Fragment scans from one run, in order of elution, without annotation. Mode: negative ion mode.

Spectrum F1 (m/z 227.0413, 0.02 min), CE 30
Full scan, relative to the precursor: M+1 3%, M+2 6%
59.014 100

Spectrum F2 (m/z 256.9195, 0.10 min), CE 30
80.917 8
82.954 66
84.951 8
255.233 100

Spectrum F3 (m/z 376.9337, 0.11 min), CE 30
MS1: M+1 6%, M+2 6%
59.014 6
82.954 8
96.960 10
124.991 100
208.976 6
226.987 55
227.987 11
317.037 16
318.038 5

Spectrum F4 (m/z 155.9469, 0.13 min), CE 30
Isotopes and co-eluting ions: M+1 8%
59.014 100
96.960 5
155.947 10

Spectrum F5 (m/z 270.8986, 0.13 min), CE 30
59.014 50
94.981 12
96.960 100
116.928 9
210.905 10
232.924 13
252.916 19
269.213 13
269.249 29

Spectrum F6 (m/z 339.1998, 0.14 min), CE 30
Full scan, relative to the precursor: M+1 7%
59.014 3
60.993 1
82.954 8
84.951 27
87.008 1
88.988 17
96.960 2
124.991 2
183.012 7
198.037 1
241.216 1
339.200 100

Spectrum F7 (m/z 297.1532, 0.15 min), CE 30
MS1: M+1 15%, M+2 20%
59.014 100
96.960 6
124.991 41
183.011 4
239.059 12
297.153 54

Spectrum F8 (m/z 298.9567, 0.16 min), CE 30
59.014 100
96.960 4
124.991 25
239.059 8
297.153 11
297.243 4

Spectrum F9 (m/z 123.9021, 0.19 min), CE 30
96.960 100
123.902 9

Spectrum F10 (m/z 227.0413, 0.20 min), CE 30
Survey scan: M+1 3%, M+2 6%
59.014 100

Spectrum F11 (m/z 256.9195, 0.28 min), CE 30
80.917 6
82.954 94
84.951 11
154.947 9
172.958 6
255.233 100

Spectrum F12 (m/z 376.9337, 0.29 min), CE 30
59.014 5
82.954 15
96.960 11
124.991 100
208.976 5
210.956 4
226.987 58
227.987 10
317.037 15
318.038 5

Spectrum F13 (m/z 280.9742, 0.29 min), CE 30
59.014 24
69.970 8
91.917 12
96.960 9
108.997 8
146.960 12
154.947 28
200.945 18
279.233 100

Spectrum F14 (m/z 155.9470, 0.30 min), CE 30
59.014 100
96.960 6
155.947 7

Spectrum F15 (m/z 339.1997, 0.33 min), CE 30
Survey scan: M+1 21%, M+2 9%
59.014 3
82.954 14
84.951 50
86.955 2
124.991 2
183.012 5
339.200 100

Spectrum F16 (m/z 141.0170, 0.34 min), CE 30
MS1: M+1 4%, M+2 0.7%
59.014 100

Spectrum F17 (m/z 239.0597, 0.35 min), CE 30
57.034 5
59.014 36
61.988 100
91.022 6
96.960 12
149.009 100
150.009 8
150.989 9
154.064 5
167.020 27
172.958 6
194.982 9
195.138 19
196.978 7
223.028 56
224.029 12
236.922 5
239.060 73

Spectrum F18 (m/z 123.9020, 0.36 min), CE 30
96.960 100
123.902 19

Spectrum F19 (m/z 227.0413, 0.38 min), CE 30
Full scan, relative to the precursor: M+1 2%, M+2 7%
59.014 100

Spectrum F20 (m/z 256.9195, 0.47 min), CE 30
82.954 56
84.951 6
154.947 15
172.958 12
255.198 4
255.233 100

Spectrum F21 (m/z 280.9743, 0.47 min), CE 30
54.938 8
59.014 47
61.988 62
154.947 27
200.945 49
232.924 9
271.928 10
279.233 100

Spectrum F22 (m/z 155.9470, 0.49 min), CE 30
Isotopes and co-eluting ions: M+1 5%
59.014 100
155.947 9

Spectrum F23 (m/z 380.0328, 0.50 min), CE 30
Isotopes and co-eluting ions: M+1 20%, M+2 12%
61.988 100
82.954 6
84.951 11
228.984 5
283.264 5

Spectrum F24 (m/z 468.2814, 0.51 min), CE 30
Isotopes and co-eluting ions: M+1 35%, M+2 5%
59.014 31
61.988 100
274.881 8
292.891 16
370.869 50
406.287 4

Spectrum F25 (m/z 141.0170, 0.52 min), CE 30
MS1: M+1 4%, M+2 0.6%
59.014 100

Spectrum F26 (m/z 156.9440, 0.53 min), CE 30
59.014 100
60.017 5
154.947 49
156.943 8

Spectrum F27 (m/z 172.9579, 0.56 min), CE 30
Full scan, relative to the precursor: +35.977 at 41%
154.947 100
155.947 11
172.958 13

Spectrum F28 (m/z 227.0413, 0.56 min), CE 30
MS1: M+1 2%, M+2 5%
59.014 100

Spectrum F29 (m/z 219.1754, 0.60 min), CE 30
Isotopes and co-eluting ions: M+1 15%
59.014 13
60.017 1
61.988 1
154.947 2
156.944 1
172.958 3
174.992 4
175.996 2
178.985 1
217.003 2
219.175 100

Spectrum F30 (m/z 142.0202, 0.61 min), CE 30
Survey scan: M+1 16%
59.014 100

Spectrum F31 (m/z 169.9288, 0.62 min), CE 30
61.988 100
82.954 72
84.951 70
125.097 17
127.113 5
134.865 7
150.989 5
153.092 5

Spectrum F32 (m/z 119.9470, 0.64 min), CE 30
59.014 27
61.988 100
93.035 8

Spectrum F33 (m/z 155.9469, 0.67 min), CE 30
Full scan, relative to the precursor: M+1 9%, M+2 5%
59.014 100
155.947 8

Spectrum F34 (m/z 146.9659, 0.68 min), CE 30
61.988 100

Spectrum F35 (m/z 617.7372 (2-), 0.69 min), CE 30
127.051 27
128.035 24
137.072 17
164.072 19
166.062 17
167.046 25
184.072 26
238.085 14
265.131 79
283.141 100
397.185 46
434.807 13
479.194 34
608.732 53
609.235 50
617.739 76
723.259 16
820.275 11

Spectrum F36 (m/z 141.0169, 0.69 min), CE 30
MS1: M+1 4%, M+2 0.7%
59.014 100

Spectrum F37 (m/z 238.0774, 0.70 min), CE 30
59.014 19
61.988 100
96.960 76
149.009 46
154.064 4
167.020 9
194.981 12
195.139 9
195.982 4
196.979 4
223.028 29
238.078 56

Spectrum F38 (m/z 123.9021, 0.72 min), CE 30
59.014 17
61.988 25
96.960 100
123.902 59

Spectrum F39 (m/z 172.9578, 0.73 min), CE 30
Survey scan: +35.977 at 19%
154.947 100
155.947 11
172.958 15

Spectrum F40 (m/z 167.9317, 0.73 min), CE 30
61.988 73
76.970 17
82.954 100
84.951 10
94.981 7
125.097 9
132.868 4
149.009 15
150.989 7

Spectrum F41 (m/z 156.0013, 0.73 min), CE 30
59.014 100

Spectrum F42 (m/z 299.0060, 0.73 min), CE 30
59.014 100
174.992 7
217.003 25
239.059 7
297.153 6
297.243 4

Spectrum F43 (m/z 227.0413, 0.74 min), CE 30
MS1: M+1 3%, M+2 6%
59.014 100

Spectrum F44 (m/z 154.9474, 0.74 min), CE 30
59.014 100
94.925 9
96.960 25
154.947 48

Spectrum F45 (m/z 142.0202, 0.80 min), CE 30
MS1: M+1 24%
59.014 100

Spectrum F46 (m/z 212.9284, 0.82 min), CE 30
79.957 28
80.965 10
92.928 4
94.925 8
133.066 100
134.069 10
154.947 9
172.958 6

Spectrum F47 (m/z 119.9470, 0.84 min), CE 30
59.014 11
61.988 100

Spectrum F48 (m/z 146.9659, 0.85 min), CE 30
61.988 100

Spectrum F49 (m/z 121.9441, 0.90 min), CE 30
61.988 100

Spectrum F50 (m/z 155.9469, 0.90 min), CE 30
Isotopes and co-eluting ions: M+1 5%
59.014 100
89.025 4
155.947 5

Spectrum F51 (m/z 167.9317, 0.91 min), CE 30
61.988 73
76.970 11
82.954 100
84.951 12
94.981 4
125.097 9
149.009 10
150.989 5

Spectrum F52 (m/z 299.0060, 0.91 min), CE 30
59.014 100
174.992 10
217.003 37
239.059 6
297.154 4
297.245 6

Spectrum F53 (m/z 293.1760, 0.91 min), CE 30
71.014 8
214.914 7
220.147 35
221.154 100
222.158 17
232.925 37
233.924 7
234.922 5
236.105 99
237.109 16
274.881 32
275.881 7
276.879 5
293.177 15

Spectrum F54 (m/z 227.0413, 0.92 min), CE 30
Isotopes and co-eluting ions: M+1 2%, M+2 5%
59.014 100

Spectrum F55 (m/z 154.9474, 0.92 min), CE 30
59.014 100
154.947 57

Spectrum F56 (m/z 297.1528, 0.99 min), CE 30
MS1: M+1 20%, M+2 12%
59.014 70
61.988 9
154.947 11
174.992 8
183.012 7
215.005 3
217.003 34
239.059 5
297.153 100

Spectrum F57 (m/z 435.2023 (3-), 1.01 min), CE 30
227.108 55
228.110 11
254.908 5
270.925 9
274.880 5
292.890 5
301.144 71
302.148 19
354.865 11
356.921 6
370.869 100
371.869 22
372.866 24
375.181 11
377.003 7
392.851 49
393.850 14
394.850 11

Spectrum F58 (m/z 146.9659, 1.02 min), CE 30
61.988 100

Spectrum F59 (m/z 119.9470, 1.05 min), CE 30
59.014 20
61.988 100
93.035 5

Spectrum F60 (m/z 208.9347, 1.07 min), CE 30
59.014 13
61.988 12
96.960 10
124.991 100
127.001 15
154.948 6
167.020 15
172.957 7
207.012 6

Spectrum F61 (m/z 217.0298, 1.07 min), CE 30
59.014 100
154.947 40
155.947 10
156.943 8
172.958 8
174.992 51
196.994 5
215.009 5

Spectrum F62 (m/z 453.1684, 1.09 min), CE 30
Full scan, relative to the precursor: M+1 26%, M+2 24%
59.014 10
61.988 100
78.919 9
82.954 5
127.001 5
141.017 8
274.881 13
334.845 5
346.923 5
370.869 28
371.870 11
392.850 32
393.851 7
394.849 13

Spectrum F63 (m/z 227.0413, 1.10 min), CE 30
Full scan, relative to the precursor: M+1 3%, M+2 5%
59.014 100

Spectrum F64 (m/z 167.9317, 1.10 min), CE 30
61.988 73
76.970 11
82.954 100
84.951 11
94.981 4
125.097 8
149.009 11
150.989 5

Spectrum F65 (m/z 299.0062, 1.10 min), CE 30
59.014 100
163.061 5
174.992 8
203.082 4
217.003 33
239.059 6
297.154 7
297.244 5

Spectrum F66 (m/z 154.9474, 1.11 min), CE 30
59.014 100
154.947 54

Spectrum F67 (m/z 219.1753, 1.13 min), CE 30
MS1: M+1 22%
59.014 13
60.017 1
61.988 1
135.030 2
154.947 1
156.944 1
172.958 3
174.992 4
175.996 1
178.986 1
217.002 2
219.175 100

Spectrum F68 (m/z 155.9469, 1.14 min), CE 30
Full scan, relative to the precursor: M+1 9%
59.014 100
155.947 5

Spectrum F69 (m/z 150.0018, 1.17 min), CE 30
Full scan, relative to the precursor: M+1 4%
61.988 33
62.985 7
62.992 3
63.993 27
89.024 2
91.913 2
91.919 3
103.957 3
105.955 6
107.050 2
136.017 28
150.002 100

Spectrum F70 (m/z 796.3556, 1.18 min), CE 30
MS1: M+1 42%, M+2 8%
59.014 8
61.988 100
227.108 13
228.111 9

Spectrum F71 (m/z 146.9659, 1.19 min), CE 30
61.988 100

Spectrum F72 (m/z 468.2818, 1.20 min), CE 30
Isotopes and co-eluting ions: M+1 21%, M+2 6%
59.014 38
61.988 100
141.017 8
370.870 6
406.287 4

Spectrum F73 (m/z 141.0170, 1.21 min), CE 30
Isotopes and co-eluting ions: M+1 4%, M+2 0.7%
59.014 100

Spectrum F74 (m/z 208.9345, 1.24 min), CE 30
59.014 8
61.988 10
96.960 9
124.991 100
127.001 8
127.051 5
154.947 4
167.020 10
172.958 7

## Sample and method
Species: Homo sapiens
MS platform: Thermo Q Exactive Orbitrap
Sample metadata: material: blood serum; clinical group: healthy control; chromatography: Reversed phase; ACQUITY UPLC BEH C18 (50 x 2.1 mm, 1.7 µm); treatment: C
Project: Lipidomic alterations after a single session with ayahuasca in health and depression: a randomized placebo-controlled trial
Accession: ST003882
